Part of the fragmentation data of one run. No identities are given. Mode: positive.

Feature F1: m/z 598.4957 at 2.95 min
m/z 88.1102 (I 15) | m/z 317.2731 (I 21) | m/z 455.1280 (I 21) | m/z 478.3633 (I 25) | m/z 527.4827 (I 15) | m/z 538.2985 (I 44) | m/z 545.4897 (I 100) | m/z 563.4946 (I 77) | m/z 581.4679 (I 27) | m/z 581.5003 (I 14)

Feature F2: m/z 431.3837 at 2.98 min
m/z 81.0731 (I 2) | m/z 163.1593 (I 2) | m/z 209.1514 (I 18) | m/z 209.1826 (I 7) | m/z 244.1912 (I 14) | m/z 244.2612 (I 3) | m/z 312.2935 (I 4) | m/z 413.3673 (I 23) | m/z 414.3637 (I 7) | m/z 431.3814 (I 100)

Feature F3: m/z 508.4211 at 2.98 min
m/z 88.1109 (I 8) | m/z 89.0595 (I 1) | m/z 89.0635 (I 3) | m/z 100.1104 (I 1) | m/z 118.1206 (I 2) | m/z 133.0888 (I 3) | m/z 435.2371 (I 6) | m/z 455.3605 (I 6) | m/z 491.4056 (I 14) | m/z 508.4211 (I 100)

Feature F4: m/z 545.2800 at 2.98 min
m/z 144.9431 (I 2) | m/z 165.0306 (I 4) | m/z 183.0417 (I 15) | m/z 229.0019 (I 31) | m/z 379.1051 (I 12) | m/z 435.1690 (I 100) | m/z 545.2782 (I 42)

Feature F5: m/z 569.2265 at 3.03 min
m/z 534.4669 (I 16) | m/z 551.4672 (I 4) | m/z 552.4706 (I 11) | m/z 569.2266 (I 100)

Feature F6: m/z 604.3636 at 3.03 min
m/z 74.0980 (I 20) | m/z 88.1153 (I 15) | m/z 100.1158 (I 5) | m/z 119.0847 (I 3) | m/z 133.0670 (I 1) | m/z 435.1647 (I 3) | m/z 436.1663 (I 3) | m/z 531.2715 (I 25) | m/z 587.3207 (I 41) | m/z 604.3557 (I 100)

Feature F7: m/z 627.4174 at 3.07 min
m/z 167.0739 (I 2) | m/z 219.1731 (I 70) | m/z 433.3631 (I 6) | m/z 434.3704 (I 20) | m/z 505.1618 (I 2) | m/z 505.1859 (I 2) | m/z 528.3504 (I 2) | m/z 567.3621 (I 2) | m/z 610.4005 (I 22) | m/z 627.4175 (I 100)

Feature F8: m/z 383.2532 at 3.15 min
m/z 323.2250 (I 100) | m/z 341.2308 (I 2) | m/z 383.2542 (I 64)

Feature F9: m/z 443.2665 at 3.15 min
m/z 309.2097 (I 31) | m/z 323.2256 (I 100) | m/z 383.2482 (I 16) | m/z 383.2775 (I 3)

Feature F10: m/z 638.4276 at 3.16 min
m/z 59.0628 (I 16) | m/z 363.1704 (I 3) | m/z 419.2349 (I 1) | m/z 526.1871 (I 1) | m/z 582.2387 (I 6) | m/z 593.3415 (I 1) | m/z 593.3650 (I 7) | m/z 603.5002 (I 1) | m/z 621.3090 (I 14) | m/z 638.4291 (I 100)

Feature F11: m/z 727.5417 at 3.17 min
m/z 309.2109 (I 12) | m/z 323.2257 (I 12) | m/z 383.2477 (I 7) | m/z 443.2674 (I 15) | m/z 607.4950 (I 16) | m/z 667.5169 (I 100) | m/z 727.5377 (I 8)

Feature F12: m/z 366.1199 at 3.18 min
m/z 88.1172 (I 84) | m/z 265.1971 (I 48) | m/z 279.0897 (I 41) | m/z 279.1039 (I 64) | m/z 282.1883 (I 100) | m/z 283.1885 (I 67) | m/z 296.9238 (I 51) | m/z 331.2328 (I 90) | m/z 331.2971 (I 36) | m/z 331.9532 (I 72)

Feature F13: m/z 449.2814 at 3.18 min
m/z 59.0628 (I 36) | m/z 104.9914 (I 8) | m/z 243.0166 (I 3) | m/z 315.2291 (I 8) | m/z 367.2803 (I 100) | m/z 372.0974 (I 3) | m/z 389.2562 (I 38) | m/z 432.3505 (I 3) | m/z 449.2849 (I 37)

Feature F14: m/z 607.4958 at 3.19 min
m/z 323.2242 (I 100) | m/z 341.2395 (I 3) | m/z 431.3864 (I 3) | m/z 607.4959 (I 73)

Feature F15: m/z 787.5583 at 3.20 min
m/z 184.0731 (I 5) | m/z 309.2086 (I 10) | m/z 367.2768 (I 3) | m/z 383.2464 (I 7) | m/z 443.2603 (I 100) | m/z 503.2010 (I 3) | m/z 653.5106 (I 4) | m/z 667.5142 (I 10) | m/z 727.5428 (I 16) | m/z 787.5631 (I 73)

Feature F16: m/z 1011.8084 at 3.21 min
m/z 309.2119 (I 3) | m/z 653.5063 (I 4) | m/z 667.5131 (I 93) | m/z 727.5005 (I 4) | m/z 727.5300 (I 3) | m/z 727.5521 (I 8) | m/z 951.6998 (I 3) | m/z 951.7369 (I 2) | m/z 951.7758 (I 2) | m/z 1011.8015 (I 100)

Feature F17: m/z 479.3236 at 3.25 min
m/z 59.0630 (I 24) | m/z 88.0770 (I 8) | m/z 88.1135 (I 56) | m/z 89.0789 (I 1) | m/z 89.1161 (I 14) | m/z 323.2263 (I 2) | m/z 435.2734 (I 1) | m/z 443.2849 (I 1) | m/z 479.3255 (I 100)

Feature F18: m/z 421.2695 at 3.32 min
m/z 113.0003 (I 19) | m/z 169.0252 (I 67) | m/z 256.9992 (I 6) | m/z 300.9885 (I 4) | m/z 338.1879 (I 2) | m/z 379.1928 (I 2) | m/z 386.3323 (I 21) | m/z 403.3272 (I 3) | m/z 404.3414 (I 14) | m/z 421.2703 (I 100)

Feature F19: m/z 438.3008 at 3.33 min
m/z 112.9998 (I 15) | m/z 169.0259 (I 73) | m/z 239.1470 (I 5) | m/z 393.2906 (I 5) | m/z 421.2692 (I 100) | m/z 421.3479 (I 4) | m/z 438.2971 (I 22)

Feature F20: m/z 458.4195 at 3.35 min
m/z 88.0767 (I 12) | m/z 88.1138 (I 100) | m/z 102.1262 (I 4) | m/z 156.0322 (I 9) | m/z 281.2444 (I 9) | m/z 338.1974 (I 26) | m/z 339.3349 (I 5) | m/z 398.2923 (I 28) | m/z 398.3064 (I 10) | m/z 441.3123 (I 14)

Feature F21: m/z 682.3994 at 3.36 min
m/z 59.0644 (I 6) | m/z 133.0653 (I 3) | m/z 353.1905 (I 7) | m/z 441.1967 (I 2) | m/z 525.2144 (I 4) | m/z 531.2727 (I 4) | m/z 581.2744 (I 15) | m/z 637.3394 (I 100) | m/z 665.3473 (I 10)

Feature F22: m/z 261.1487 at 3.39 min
m/z 98.9772 (I 100) | m/z 99.9799 (I 29) | m/z 140.0009 (I 26) | m/z 141.0081 (I 29) | m/z 141.0433 (I 23) | m/z 158.9959 (I 17) | m/z 159.0346 (I 27) | m/z 159.9939 (I 17) | m/z 201.0667 (I 19) | m/z 201.0742 (I 16)

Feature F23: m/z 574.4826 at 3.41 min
m/z 221.1530 (I 3) | m/z 277.2150 (I 18) | m/z 279.2309 (I 16) | m/z 460.3527 (I 5) | m/z 487.3762 (I 3) | m/z 521.4274 (I 3) | m/z 539.4542 (I 9) | m/z 556.4689 (I 3) | m/z 557.4552 (I 61) | m/z 574.4767 (I 100)

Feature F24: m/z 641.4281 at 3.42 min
m/z 111.0924 (I 4) | m/z 219.1743 (I 100) | m/z 250.1811 (I 5) | m/z 361.2299 (I 6) | m/z 458.3867 (I 15) | m/z 568.3310 (I 3) | m/z 581.2893 (I 4) | m/z 582.3702 (I 3) | m/z 583.4214 (I 4) | m/z 624.4377 (I 4)

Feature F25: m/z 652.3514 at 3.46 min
m/z 88.0761 (I 2) | m/z 88.1136 (I 15) | m/z 261.1106 (I 1) | m/z 262.1176 (I 1) | m/z 565.2670 (I 1) | m/z 589.3621 (I 1) | m/z 592.4025 (I 1) | m/z 599.4563 (I 1) | m/z 635.3074 (I 5) | m/z 652.3487 (I 100)

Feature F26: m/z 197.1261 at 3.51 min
m/z 57.0704 (I 20) | m/z 73.0372 (I 11) | m/z 113.0379 (I 100) | m/z 113.9494 (I 21) | m/z 113.9593 (I 11) | m/z 137.1098 (I 17) | m/z 152.9258 (I 41) | m/z 155.0820 (I 30) | m/z 155.9819 (I 46) | m/z 197.1280 (I 100)

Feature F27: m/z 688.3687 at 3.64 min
m/z 105.0690 (I 8) | m/z 285.1702 (I 13) | m/z 391.2856 (I 16) | m/z 431.2231 (I 30) | m/z 503.3073 (I 8) | m/z 511.2483 (I 8) | m/z 549.2672 (I 11) | m/z 551.2861 (I 38) | m/z 671.3398 (I 44) | m/z 688.3668 (I 100)

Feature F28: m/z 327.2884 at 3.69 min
m/z 88.1136 (I 23) | m/z 98.9849 (I 100) | m/z 152.0599 (I 22) | m/z 153.0688 (I 24) | m/z 174.9914 (I 77) | m/z 215.0271 (I 40) | m/z 250.9977 (I 53) | m/z 309.2701 (I 29) | m/z 309.2830 (I 22) | m/z 327.2854 (I 57)

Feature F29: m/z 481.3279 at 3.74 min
m/z 88.1125 (I 20) | m/z 89.1203 (I 13) | m/z 169.0266 (I 12) | m/z 253.2514 (I 5) | m/z 327.2880 (I 100) | m/z 338.9680 (I 5) | m/z 413.2513 (I 5) | m/z 413.2736 (I 15) | m/z 421.2739 (I 24) | m/z 481.3325 (I 59)

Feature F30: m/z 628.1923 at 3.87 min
m/z 223.0641 (I 23) | m/z 266.9991 (I 20) | m/z 281.0526 (I 19) | m/z 341.0189 (I 16) | m/z 355.0708 (I 86) | m/z 371.1010 (I 100) | m/z 429.0877 (I 16) | m/z 445.1198 (I 26) | m/z 593.1583 (I 8) | m/z 628.1929 (I 66)

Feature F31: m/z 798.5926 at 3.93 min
m/z 149.0228 (I 20) | m/z 167.0331 (I 6) | m/z 261.1473 (I 4) | m/z 279.1585 (I 8) | m/z 391.2836 (I 100) | m/z 408.3101 (I 3) | m/z 780.5542 (I 6)

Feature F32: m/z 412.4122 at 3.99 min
m/z 83.0889 (I 8) | m/z 88.0770 (I 15) | m/z 88.1134 (I 100) | m/z 100.1118 (I 58) | m/z 325.2838 (I 13) | m/z 325.3026 (I 9) | m/z 349.3476 (I 5) | m/z 395.3279 (I 15) | m/z 395.3846 (I 47) | m/z 412.4079 (I 57)

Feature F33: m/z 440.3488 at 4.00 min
m/z 88.1137 (I 10) | m/z 89.0620 (I 6) | m/z 100.1115 (I 13) | m/z 107.0729 (I 12) | m/z 303.2870 (I 100) | m/z 353.3140 (I 6) | m/z 405.3662 (I 16) | m/z 423.3372 (I 38) | m/z 423.3794 (I 8) | m/z 440.3474 (I 75)

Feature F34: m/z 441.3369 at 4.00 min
m/z 88.1122 (I 3) | m/z 107.0718 (I 1) | m/z 303.2935 (I 5) | m/z 304.2923 (I 26) | m/z 321.2145 (I 3) | m/z 354.1985 (I 3) | m/z 383.3038 (I 8) | m/z 424.3328 (I 5) | m/z 424.3791 (I 15) | m/z 441.3354 (I 100)

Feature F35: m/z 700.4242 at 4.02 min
m/z 119.0857 (I 3) | m/z 264.0962 (I 5) | m/z 602.5203 (I 3) | m/z 607.2830 (I 3) | m/z 637.4225 (I 13) | m/z 659.2938 (I 11) | m/z 700.4284 (I 100)

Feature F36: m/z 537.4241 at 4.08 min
m/z 59.0630 (I 19) | m/z 151.0704 (I 2) | m/z 335.1809 (I 2) | m/z 454.2476 (I 3) | m/z 477.3373 (I 3) | m/z 493.2510 (I 2) | m/z 519.4538 (I 2) | m/z 520.1392 (I 1) | m/z 520.4563 (I 1) | m/z 537.4202 (I 100)

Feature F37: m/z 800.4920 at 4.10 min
m/z 59.0630 (I 4) | m/z 149.0226 (I 3) | m/z 150.0240 (I 1) | m/z 184.0734 (I 2) | m/z 391.2849 (I 5) | m/z 392.2882 (I 10) | m/z 393.2897 (I 8) | m/z 409.3206 (I 2) | m/z 782.5627 (I 5) | m/z 800.4934 (I 100)

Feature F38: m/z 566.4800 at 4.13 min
m/z 88.1128 (I 21) | m/z 161.1322 (I 3) | m/z 287.2722 (I 2) | m/z 369.3517 (I 100) | m/z 419.3528 (I 2) | m/z 479.3724 (I 13)

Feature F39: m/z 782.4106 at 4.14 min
m/z 184.0723 (I 11) | m/z 391.2891 (I 1) | m/z 593.5237 (I 1) | m/z 680.5162 (I 1) | m/z 697.3513 (I 1) | m/z 722.1797 (I 2) | m/z 722.3608 (I 2) | m/z 747.5485 (I 1) | m/z 765.4390 (I 1) | m/z 782.4139 (I 100)

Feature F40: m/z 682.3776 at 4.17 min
m/z 119.0858 (I 17) | m/z 133.0657 (I 20) | m/z 237.1627 (I 22) | m/z 411.1799 (I 16) | m/z 441.1920 (I 15) | m/z 531.2645 (I 15) | m/z 545.2528 (I 14) | m/z 641.2742 (I 37) | m/z 665.3465 (I 100) | m/z 682.3708 (I 32)

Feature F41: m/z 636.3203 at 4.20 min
m/z 563.2305 (I 3) | m/z 589.2839 (I 11) | m/z 619.2927 (I 100) | m/z 636.3225 (I 10)

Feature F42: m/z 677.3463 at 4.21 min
m/z 59.0634 (I 10) | m/z 558.1622 (I 3) | m/z 579.5283 (I 2) | m/z 616.1668 (I 8) | m/z 617.1767 (I 74) | m/z 617.3820 (I 2) | m/z 619.3007 (I 3) | m/z 619.3803 (I 2) | m/z 619.4047 (I 2) | m/z 677.3456 (I 100)

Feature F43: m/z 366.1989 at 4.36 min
m/z 84.0810 (I 4) | m/z 88.1136 (I 36) | m/z 181.0628 (I 5) | m/z 201.0446 (I 9) | m/z 223.1146 (I 4) | m/z 279.0930 (I 100) | m/z 283.1740 (I 5) | m/z 324.1867 (I 5) | m/z 349.2470 (I 4) | m/z 349.2901 (I 6)

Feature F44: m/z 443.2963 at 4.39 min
m/z 88.1093 (I 35) | m/z 101.1101 (I 20) | m/z 102.1293 (I 22) | m/z 130.9254 (I 30) | m/z 275.1064 (I 16) | m/z 323.2287 (I 35) | m/z 339.0001 (I 54) | m/z 385.2670 (I 13) | m/z 426.4037 (I 20) | m/z 443.2973 (I 100)

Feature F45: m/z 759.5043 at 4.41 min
m/z 177.1247 (I 11) | m/z 184.0712 (I 11) | m/z 219.1747 (I 78) | m/z 686.4015 (I 2) | m/z 742.4819 (I 17) | m/z 759.5065 (I 100)

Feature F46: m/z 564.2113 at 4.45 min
m/z 159.0842 (I 39) | m/z 175.0610 (I 27) | m/z 207.0334 (I 8) | m/z 233.1015 (I 45) | m/z 266.9991 (I 10) | m/z 307.1217 (I 25) | m/z 355.0717 (I 43) | m/z 371.1011 (I 76) | m/z 547.1974 (I 10) | m/z 564.2124 (I 100)

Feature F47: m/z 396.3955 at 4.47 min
m/z 59.0634 (I 100) | m/z 84.0905 (I 2) | m/z 303.2972 (I 3) | m/z 338.3444 (I 15) | m/z 379.3269 (I 2) | m/z 396.3952 (I 90)

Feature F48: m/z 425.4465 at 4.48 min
m/z 88.0772 (I 29) | m/z 88.1134 (I 100) | m/z 239.1461 (I 3) | m/z 240.1454 (I 4) | m/z 425.4469 (I 22)

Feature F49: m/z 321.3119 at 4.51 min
m/z 84.0830 (I 23) | m/z 149.0280 (I 16) | m/z 178.0986 (I 18) | m/z 238.1577 (I 100) | m/z 239.0943 (I 21) | m/z 261.1745 (I 22) | m/z 279.1499 (I 17) | m/z 279.2300 (I 17) | m/z 303.1678 (I 17) | m/z 303.2986 (I 23)

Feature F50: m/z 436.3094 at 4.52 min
m/z 71.0890 (I 4) | m/z 113.1335 (I 4) | m/z 149.0232 (I 81) | m/z 167.0341 (I 13) | m/z 261.1520 (I 8) | m/z 279.1606 (I 12) | m/z 376.2825 (I 4) | m/z 391.2849 (I 91) | m/z 419.1646 (I 100) | m/z 419.3192 (I 15)

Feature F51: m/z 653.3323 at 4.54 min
m/z 245.0925 (I 2) | m/z 353.1878 (I 3) | m/z 361.1061 (I 5) | m/z 391.1037 (I 3) | m/z 401.2082 (I 2) | m/z 417.1556 (I 2) | m/z 447.1724 (I 10) | m/z 591.3490 (I 2) | m/z 608.3232 (I 4) | m/z 653.3353 (I 100)

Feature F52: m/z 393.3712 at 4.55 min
m/z 109.1020 (I 14) | m/z 149.0226 (I 97) | m/z 150.0267 (I 100) | m/z 151.0279 (I 59) | m/z 167.0332 (I 10) | m/z 168.0371 (I 15) | m/z 169.0385 (I 11) | m/z 280.1633 (I 9) | m/z 281.1663 (I 12) | m/z 393.3668 (I 21)

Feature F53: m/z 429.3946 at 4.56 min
m/z 57.0720 (I 3) | m/z 67.0557 (I 6) | m/z 88.1132 (I 3) | m/z 109.1011 (I 64) | m/z 127.1114 (I 8) | m/z 165.0934 (I 3) | m/z 181.0045 (I 3) | m/z 267.2738 (I 9) | m/z 393.3693 (I 52) | m/z 411.3815 (I 100)

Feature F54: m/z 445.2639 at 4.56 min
m/z 164.9826 (I 20) | m/z 165.0869 (I 7) | m/z 179.0041 (I 38) | m/z 194.9108 (I 11) | m/z 296.9906 (I 33) | m/z 399.3415 (I 10) | m/z 427.2404 (I 60) | m/z 427.2562 (I 100) | m/z 428.3042 (I 11) | m/z 428.3612 (I 5)

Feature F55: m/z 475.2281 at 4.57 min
m/z 147.0203 (I 6) | m/z 279.1124 (I 4) | m/z 335.1748 (I 7) | m/z 361.0967 (I 8) | m/z 362.0972 (I 4) | m/z 363.0997 (I 7) | m/z 417.1567 (I 17) | m/z 418.1608 (I 30) | m/z 419.1648 (I 100) | m/z 475.2263 (I 65)

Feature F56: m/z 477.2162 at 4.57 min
m/z 215.1426 (I 12) | m/z 223.0516 (I 19) | m/z 243.1741 (I 5) | m/z 271.2058 (I 22) | m/z 279.1139 (I 34) | m/z 305.0338 (I 18) | m/z 335.1766 (I 62) | m/z 361.0961 (I 44) | m/z 417.1580 (I 100) | m/z 477.2166 (I 7)

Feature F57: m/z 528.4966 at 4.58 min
m/z 85.0984 (I 3) | m/z 88.1157 (I 13) | m/z 100.1146 (I 82) | m/z 138.0845 (I 12) | m/z 411.3913 (I 42) | m/z 528.4993 (I 100)

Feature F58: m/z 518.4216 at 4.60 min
m/z 57.0751 (I 1) | m/z 83.0878 (I 3) | m/z 100.1123 (I 34) | m/z 305.1215 (I 8) | m/z 361.1923 (I 15) | m/z 417.1544 (I 14) | m/z 417.2562 (I 15) | m/z 473.3003 (I 4) | m/z 473.3164 (I 17) | m/z 518.4158 (I 100)

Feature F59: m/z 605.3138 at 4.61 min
m/z 93.0706 (I 1) | m/z 161.0938 (I 1) | m/z 171.1145 (I 2) | m/z 225.0693 (I 3) | m/z 269.1260 (I 2) | m/z 335.1628 (I 2) | m/z 399.1306 (I 1) | m/z 399.1455 (I 8) | m/z 549.1214 (I 1) | m/z 605.3167 (I 100)

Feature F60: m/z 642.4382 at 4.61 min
m/z 119.0866 (I 4) | m/z 505.3529 (I 4) | m/z 511.1891 (I 4) | m/z 512.1943 (I 11) | m/z 513.1943 (I 11) | m/z 568.2557 (I 5) | m/z 569.2604 (I 10) | m/z 625.3215 (I 100) | m/z 625.4120 (I 17) | m/z 642.4315 (I 12)

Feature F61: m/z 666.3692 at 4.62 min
m/z 335.1781 (I 2) | m/z 433.1549 (I 2) | m/z 453.1219 (I 3) | m/z 509.1852 (I 12) | m/z 565.2469 (I 9) | m/z 621.3088 (I 100) | m/z 666.3660 (I 84)

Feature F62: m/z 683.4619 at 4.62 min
m/z 454.1255 (I 3) | m/z 509.1838 (I 4) | m/z 510.1898 (I 13) | m/z 511.1883 (I 21) | m/z 566.2486 (I 8) | m/z 567.2501 (I 17) | m/z 621.3104 (I 3) | m/z 622.3088 (I 16) | m/z 623.3156 (I 100) | m/z 624.4379 (I 4)

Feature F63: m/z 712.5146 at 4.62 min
m/z 88.1136 (I 51) | m/z 89.1145 (I 13) | m/z 185.0754 (I 14) | m/z 621.2923 (I 16) | m/z 621.3135 (I 74) | m/z 643.2899 (I 29) | m/z 644.3009 (I 19) | m/z 694.3614 (I 100) | m/z 695.5316 (I 13) | m/z 712.5215 (I 30)

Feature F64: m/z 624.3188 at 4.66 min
m/z 223.0513 (I 2) | m/z 224.0555 (I 2) | m/z 455.1267 (I 4) | m/z 456.1303 (I 4) | m/z 510.1883 (I 3) | m/z 511.1900 (I 12) | m/z 512.1902 (I 18) | m/z 567.2515 (I 5) | m/z 568.2559 (I 15) | m/z 624.3187 (I 100)

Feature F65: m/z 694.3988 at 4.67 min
m/z 74.0982 (I 11) | m/z 184.0736 (I 1) | m/z 509.1831 (I 1) | m/z 565.2465 (I 1) | m/z 579.5340 (I 13) | m/z 621.3078 (I 10) | m/z 694.3980 (I 100)

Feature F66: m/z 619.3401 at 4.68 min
m/z 209.0425 (I 100)

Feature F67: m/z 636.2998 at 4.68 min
m/z 337.1705 (I 8) | m/z 509.1953 (I 19) | m/z 565.2404 (I 39) | m/z 619.2939 (I 44) | m/z 621.2840 (I 41) | m/z 621.3125 (I 100) | m/z 636.2985 (I 44)

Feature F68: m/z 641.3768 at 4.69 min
m/z 337.1846 (I 2) | m/z 455.1280 (I 3) | m/z 456.1313 (I 3) | m/z 510.1869 (I 3) | m/z 511.1920 (I 11) | m/z 512.1951 (I 16) | m/z 567.2576 (I 4) | m/z 568.2582 (I 16) | m/z 623.3173 (I 4) | m/z 624.3204 (I 100)

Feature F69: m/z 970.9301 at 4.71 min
m/z 279.1185 (I 7) | m/z 350.3418 (I 51) | m/z 509.1786 (I 7) | m/z 565.2430 (I 9) | m/z 621.3077 (I 100) | m/z 622.3134 (I 4) | m/z 638.3421 (I 37) | m/z 683.2134 (I 14) | m/z 683.2446 (I 11) | m/z 684.2395 (I 5)

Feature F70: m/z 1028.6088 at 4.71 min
m/z 391.2834 (I 2) | m/z 509.1847 (I 5) | m/z 565.2450 (I 10) | m/z 621.3098 (I 100) | m/z 638.3348 (I 29) | m/z 1028.6073 (I 15)

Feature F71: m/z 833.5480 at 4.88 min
m/z 219.1745 (I 14) | m/z 380.1809 (I 4) | m/z 542.2847 (I 10) | m/z 552.3389 (I 3) | m/z 598.3536 (I 11) | m/z 704.3859 (I 8) | m/z 760.4560 (I 15) | m/z 770.5192 (I 4) | m/z 816.5173 (I 38) | m/z 833.5520 (I 100)

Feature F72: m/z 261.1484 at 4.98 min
m/z 98.9757 (I 100) | m/z 99.9821 (I 41) | m/z 141.0447 (I 14) | m/z 158.9966 (I 15) | m/z 159.0290 (I 22) | m/z 160.0014 (I 11) | m/z 160.0273 (I 11) | m/z 180.9745 (I 12) | m/z 201.0696 (I 12) | m/z 219.0880 (I 13)

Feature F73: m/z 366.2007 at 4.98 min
m/z 88.0765 (I 3) | m/z 88.1125 (I 28) | m/z 201.0463 (I 7) | m/z 223.1129 (I 5) | m/z 279.0654 (I 3) | m/z 279.0920 (I 100) | m/z 283.1687 (I 3) | m/z 284.2917 (I 6) | m/z 331.9569 (I 3) | m/z 366.1980 (I 41)

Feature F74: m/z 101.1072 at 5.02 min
m/z 55.0560 (I 11) | m/z 56.0576 (I 3) | m/z 56.0638 (I 13) | m/z 59.0633 (I 30) | m/z 59.0748 (I 5) | m/z 60.0466 (I 3) | m/z 83.0873 (I 3) | m/z 84.0907 (I 18) | m/z 101.1109 (I 100)

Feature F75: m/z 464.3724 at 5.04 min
m/z 74.0981 (I 49) | m/z 88.1124 (I 4) | m/z 88.1210 (I 5) | m/z 100.1144 (I 8) | m/z 149.0229 (I 6) | m/z 343.0146 (I 18) | m/z 419.3206 (I 21) | m/z 447.1237 (I 7) | m/z 447.3760 (I 9) | m/z 464.3688 (I 100)

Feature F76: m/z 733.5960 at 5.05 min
m/z 184.0732 (I 28) | m/z 675.5432 (I 100) | m/z 733.5952 (I 17)

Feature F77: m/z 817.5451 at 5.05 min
m/z 163.1111 (I 6) | m/z 219.1732 (I 12) | m/z 503.2878 (I 6) | m/z 576.2699 (I 16) | m/z 632.3348 (I 25) | m/z 688.3903 (I 67) | m/z 713.4901 (I 8) | m/z 744.4573 (I 19) | m/z 800.5169 (I 6) | m/z 817.5415 (I 100)

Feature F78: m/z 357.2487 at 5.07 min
m/z 88.1134 (I 6) | m/z 118.9215 (I 6) | m/z 133.0645 (I 5) | m/z 162.9476 (I 17) | m/z 184.0634 (I 6) | m/z 222.0208 (I 11) | m/z 236.2302 (I 7) | m/z 340.1716 (I 15) | m/z 348.2415 (I 39) | m/z 357.2480 (I 100)

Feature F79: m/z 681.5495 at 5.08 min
m/z 59.0626 (I 1) | m/z 468.4730 (I 2) | m/z 492.4875 (I 2) | m/z 498.4853 (I 12) | m/z 509.1830 (I 3) | m/z 565.2441 (I 3) | m/z 621.3125 (I 13) | m/z 622.4739 (I 24) | m/z 639.3380 (I 1) | m/z 681.5486 (I 100)

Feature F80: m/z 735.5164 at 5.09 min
m/z 184.0751 (I 34) | m/z 552.4806 (I 16) | m/z 617.1777 (I 10) | m/z 638.4556 (I 11) | m/z 675.9820 (I 10) | m/z 676.4758 (I 29) | m/z 676.5499 (I 19) | m/z 677.5489 (I 100) | m/z 697.5238 (I 36) | m/z 705.4999 (I 18)

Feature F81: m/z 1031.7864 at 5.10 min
m/z 184.0758 (I 2) | m/z 492.4692 (I 3) | m/z 638.4579 (I 1) | m/z 695.0194 (I 2) | m/z 697.5193 (I 11) | m/z 698.5156 (I 7) | m/z 1031.7839 (I 100)

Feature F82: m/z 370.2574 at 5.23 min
m/z 118.9184 (I 3) | m/z 136.9311 (I 2) | m/z 162.9472 (I 20) | m/z 222.0159 (I 7) | m/z 262.2548 (I 11) | m/z 294.2130 (I 2) | m/z 353.2287 (I 2) | m/z 353.3426 (I 7) | m/z 361.2514 (I 22) | m/z 370.2567 (I 100)

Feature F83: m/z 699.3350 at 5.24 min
m/z 119.0834 (I 12) | m/z 184.0761 (I 58) | m/z 516.4772 (I 6) | m/z 579.5466 (I 14) | m/z 639.1668 (I 100) | m/z 640.4493 (I 29) | m/z 640.4715 (I 21) | m/z 681.5609 (I 7) | m/z 682.3823 (I 78) | m/z 697.5215 (I 15)

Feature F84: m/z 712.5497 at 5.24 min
m/z 184.0732 (I 30) | m/z 518.4909 (I 2) | m/z 540.4763 (I 18) | m/z 653.4894 (I 3) | m/z 664.4673 (I 29) | m/z 683.0116 (I 2) | m/z 701.5547 (I 100) | m/z 702.5593 (I 8)

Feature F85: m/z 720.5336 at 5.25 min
m/z 100.1132 (I 4) | m/z 184.0731 (I 5) | m/z 500.4726 (I 2) | m/z 500.4893 (I 4) | m/z 518.4918 (I 4) | m/z 518.5087 (I 3) | m/z 621.3478 (I 64) | m/z 690.9966 (I 7) | m/z 691.5059 (I 2) | m/z 720.5314 (I 100)

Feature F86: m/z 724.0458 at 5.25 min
m/z 146.9811 (I 4) | m/z 500.4874 (I 3) | m/z 540.4747 (I 78) | m/z 541.4764 (I 68) | m/z 664.4683 (I 96) | m/z 665.4721 (I 100) | m/z 722.2267 (I 2) | m/z 724.0427 (I 18)

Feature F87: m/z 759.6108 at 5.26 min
m/z 184.0734 (I 25) | m/z 701.5591 (I 100)

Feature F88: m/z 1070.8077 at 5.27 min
m/z 679.3697 (I 6) | m/z 680.3961 (I 9) | m/z 720.5270 (I 2) | m/z 720.5381 (I 6) | m/z 723.5465 (I 4) | m/z 724.5283 (I 2) | m/z 724.5842 (I 4) | m/z 1049.9944 (I 4) | m/z 1052.7677 (I 2) | m/z 1070.8104 (I 100)

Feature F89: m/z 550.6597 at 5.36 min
m/z 59.0625 (I 18) | m/z 100.1128 (I 3) | m/z 221.1492 (I 3) | m/z 239.1473 (I 12) | m/z 351.2663 (I 3) | m/z 365.2845 (I 13) | m/z 491.5978 (I 6) | m/z 497.4109 (I 4) | m/z 533.3383 (I 5) | m/z 550.6599 (I 100)

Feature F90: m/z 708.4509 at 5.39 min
m/z 88.1142 (I 100) | m/z 184.0739 (I 13) | m/z 455.7849 (I 10) | m/z 488.4810 (I 28) | m/z 506.4962 (I 29) | m/z 621.3343 (I 30) | m/z 621.3571 (I 11) | m/z 649.4783 (I 7) | m/z 668.4220 (I 6) | m/z 678.9902 (I 24)

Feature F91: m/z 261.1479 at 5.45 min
m/z 98.9772 (I 100) | m/z 99.9805 (I 53) | m/z 140.0002 (I 40) | m/z 141.0040 (I 18) | m/z 141.0424 (I 32) | m/z 158.9959 (I 40) | m/z 159.0339 (I 50) | m/z 160.0399 (I 28) | m/z 201.0671 (I 17) | m/z 201.0901 (I 54)

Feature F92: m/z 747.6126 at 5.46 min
m/z 184.0725 (I 54) | m/z 575.5110 (I 3) | m/z 689.5579 (I 100) | m/z 729.5909 (I 4)

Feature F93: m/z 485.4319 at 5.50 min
m/z 59.0636 (I 29) | m/z 88.1141 (I 1) | m/z 101.1129 (I 1) | m/z 240.2404 (I 1) | m/z 271.2840 (I 3) | m/z 398.3159 (I 3) | m/z 402.2097 (I 1) | m/z 467.3437 (I 3) | m/z 485.4312 (I 100)

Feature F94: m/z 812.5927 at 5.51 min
m/z 184.0730 (I 12) | m/z 627.5251 (I 3) | m/z 752.5204 (I 3) | m/z 754.5378 (I 100) | m/z 812.5900 (I 41)

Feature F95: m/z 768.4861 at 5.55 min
m/z 162.9568 (I 5) | m/z 184.0735 (I 100) | m/z 310.3121 (I 11) | m/z 361.2706 (I 7) | m/z 709.4233 (I 55) | m/z 768.4796 (I 94)

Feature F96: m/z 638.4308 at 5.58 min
m/z 88.1136 (I 23) | m/z 223.0516 (I 1) | m/z 279.1163 (I 1) | m/z 335.1766 (I 1) | m/z 453.1241 (I 2) | m/z 509.1835 (I 7) | m/z 565.2488 (I 5) | m/z 621.3105 (I 32) | m/z 636.3862 (I 1) | m/z 638.4318 (I 100)

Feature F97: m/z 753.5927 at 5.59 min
m/z 146.9828 (I 2) | m/z 184.0732 (I 36) | m/z 548.4783 (I 4) | m/z 569.4594 (I 2) | m/z 570.4583 (I 13) | m/z 694.4488 (I 17) | m/z 735.5772 (I 3) | m/z 736.4474 (I 2) | m/z 751.1844 (I 1) | m/z 753.5843 (I 100)

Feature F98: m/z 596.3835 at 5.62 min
m/z 89.1200 (I 3) | m/z 383.1368 (I 6) | m/z 383.1534 (I 6) | m/z 439.2093 (I 36) | m/z 491.4021 (I 9) | m/z 495.2492 (I 11) | m/z 495.2707 (I 19) | m/z 551.3157 (I 16) | m/z 551.3369 (I 20) | m/z 596.3862 (I 100)

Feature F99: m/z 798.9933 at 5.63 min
m/z 184.0681 (I 91) | m/z 391.3013 (I 20) | m/z 613.5109 (I 24) | m/z 756.5446 (I 40) | m/z 756.5725 (I 100)

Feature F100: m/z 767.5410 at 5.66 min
m/z 184.0727 (I 22) | m/z 584.5021 (I 6) | m/z 595.4705 (I 11) | m/z 626.5322 (I 2) | m/z 708.4952 (I 12) | m/z 714.5163 (I 5) | m/z 719.4585 (I 12) | m/z 719.4847 (I 4) | m/z 756.5492 (I 100) | m/z 757.5585 (I 9)

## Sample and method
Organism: Homo sapiens
This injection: material: plasma; method: reversed-phase LC-MS, positive mode, QTOF; clinical group: scleroderma, high risk, borderline pulmonary pressures; treatment: rest
Study: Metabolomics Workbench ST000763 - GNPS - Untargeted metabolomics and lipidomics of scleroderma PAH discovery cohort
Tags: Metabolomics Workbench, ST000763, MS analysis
